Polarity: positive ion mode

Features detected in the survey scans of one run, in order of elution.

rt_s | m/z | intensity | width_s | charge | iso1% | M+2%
23 | 369.251 | 4.6e3 | 2 | - | - | -
23 | 144.101 | 4.2e4 | 2 | - | - | -
23 | 102.091 | 3.5e4 | 1 | - | - | -
23 | 230.097 | 2.7e4 | 1 | - | - | -
23 | 689.217 | 1.4e4 | 2 | 1 | 25 | -
23 | 362.013 | 1.2e4 | 1 | - | - | -
23 | 308.093 | 7.9e3 | 5 | - | - | -
23 | 542.368 | 7.9e3 | 2 | - | - | -
23 | 371.102 | 7.7e3 | 3 | - | - | -
23 | 546.308 | 7.0e3 | 2 | - | - | -
23 | 867.249 | 6.6e3 | 1 | - | - | -
23 | 388.229 | 5.9e3 | 2 | - | - | -
23 | 375.223 | 5.4e3 | 2 | - | - | -
23 | 329.194 | 4.7e3 | 2 | - | - | -
24 | 361.184 | 3.5e4 | 2 | 1 | 17 | 27
24 | 276.116 | 1.8e4 | 3 | - | - | -
24 | 112.049 | 1.7e4 | 2 | - | - | -
24 | 188.128 | 1.5e4 | 2 | - | - | -
24 | 247.041 | 1.3e4 | 2 | - | - | -
24 | 330.061 | 1.1e4 | 2 | - | - | -
24 | 324.058 | 1.0e4 | 2 | - | - | -
24 | 314.081 | 9.3e3 | 2 | - | - | -
24 | 541.301 | 9.1e3 | 2 | - | - | -
24 | 360.226 | 9.0e3 | 2 | - | - | -
24 | 499.120 | 8.7e3 | 2 | - | - | -
24 | 263.018 | 8.5e3 | 2 | - | - | -
24 | 306.129 | 7.6e3 | 2 | - | - | -
24 | 441.113 | 7.6e3 | 2 | - | - | -
24 | 484.121 | 7.6e3 | 2 | - | - | -
24 | 346.042 | 7.5e3 | 2 | - | - | -
24 | 334.125 | 7.2e3 | 2 | - | - | -
24 | 194.048 | 6.9e3 | 2 | - | - | -
24 | 386.241 | 6.7e3 | 2 | - | - | -
24 | 189.126 | 6.6e3 | 2 | - | - | -
24 | 432.247 | 6.3e3 | 2 | - | - | -
24 | 152.056 | 5.8e3 | 2 | - | - | -
24 | 123.053 | 5.7e3 | 2 | - | - | -
24 | 187.108 | 5.7e3 | 1 | - | - | -
24 | 315.204 | 5.6e3 | 2 | - | - | -
24 | 390.082 | 5.5e3 | 2 | - | - | -
24 | 315.059 | 4.8e3 | 2 | - | - | -
24 | 124.039 | 4.8e3 | 2 | - | - | -
24 | 286.155 | 4.4e3 | 3 | - | - | -
24 | 332.886 | 1.5e4 | 3 | - | - | -
24 | 277.103 | 1.5e4 | 2 | - | - | -
24 | 234.908 | 1.2e4 | 6 | - | - | -
24 | 192.159 | 8.4e3 | 2 | - | - | -
24 | 139.049 | 8.1e3 | 2 | - | - | -
24 | 238.036 | 7.8e3 | 3 | - | - | -
24 | 172.132 | 5.8e3 | 2 | - | - | -
24 | 396.964 | 5.2e3 | 4 | - | - | -
24 | 293.944 | 5.0e3 | 8 | - | - | -
24 | 291.908 | 4.7e3 | 6 | - | - | -
24 | 275.936 | 1.7e4 | 6 | - | - | -
24 | 405.212 | 1.3e4 | 2 | - | - | -
24 | 223.965 | 7.3e3 | 2 | - | - | -
24 | 370.841 | 6.3e3 | 4 | - | - | -
25 | 316.996 | 7.4e3 | 7 | - | - | -
25 | 207.986 | 7.2e3 | 10 | - | - | -
25 | 143.951 | 6.6e3 | 3 | - | - | -
25 | 613.164 | 5.2e3 | 3 | - | - | -
25 | 161.979 | 1.5e4 | 8 | 1 | 16 | 24
25 | 191.972 | 9.2e3 | 4 | - | - | -
25 | 193.930 | 1.5e4 | 9 | 1 | 10 | -
25 | 368.929 | 9.7e3 | 2 | - | - | -
25 | 406.879 | 7.8e3 | 5 | - | - | -
25 | 176.121 | 7.3e3 | 5 | - | - | -
25 | 279.096 | 7.3e3 | 4 | - | - | -
25 | 265.023 | 5.8e3 | 7 | - | - | -
26 | 270.952 | 2.6e4 | 3 | - | - | -
26 | 179.990 | 7.6e3 | 7 | - | - | -
26 | 136.930 | 4.2e4 | 9 | - | - | -
26 | 229.152 | 6.9e3 | 3 | - | - | -
26 | 223.962 | 6.9e3 | 1 | - | - | -
26 | 204.996 | 8.3e3 | 6 | - | - | -
26 | 154.941 | 4.7e3 | 5 | - | - | -
27 | 236.070 | 1.0e4 | 4 | - | - | -
27 | 195.968 | 3.1e4 | 9 | - | - | -
27 | 279.092 | 6.2e3 | 3 | - | - | -
28 | 368.931 | 7.0e3 | 2 | - | - | -
28 | 270.955 | 2.5e4 | 3 | - | - | -
28 | 218.983 | 2.0e4 | 8 | - | - | -
29 | 172.975 | 1.1e4 | 6 | - | - | -
29 | 232.013 | 8.0e3 | 3 | - | - | -
30 | 123.039 | 4.8e3 | 6 | - | - | -
31 | 156.040 | 6.3e3 | 6 | - | - | -
31 | 176.037 | 5.5e3 | 2 | - | - | -
31 | 112.006 | 4.7e3 | 6 | - | - | -
31 | 146.027 | 1.0e4 | 4 | - | - | -
31 | 192.032 | 7.8e3 | 2 | - | - | -
31 | 140.999 | 1.6e4 | 6 | - | - | -
31 | 77.038 | 1.5e4 | 2 | - | - | -
31 | 273.957 | 1.3e4 | 2 | - | - | -
31 | 88.021 | 1.1e4 | 2 | - | - | -
31 | 151.035 | 9.0e3 | 3 | - | - | -
31 | 280.096 | 8.7e3 | 1 | - | - | -
32 | 128.949 | 1.7e4 | 8 | - | - | -
32 | 167.012 | 5.8e3 | 7 | - | - | -
32 | 202.038 | 8.1e3 | 2 | - | - | -
32 | 277.103 | 7.4e3 | 3 | - | - | -
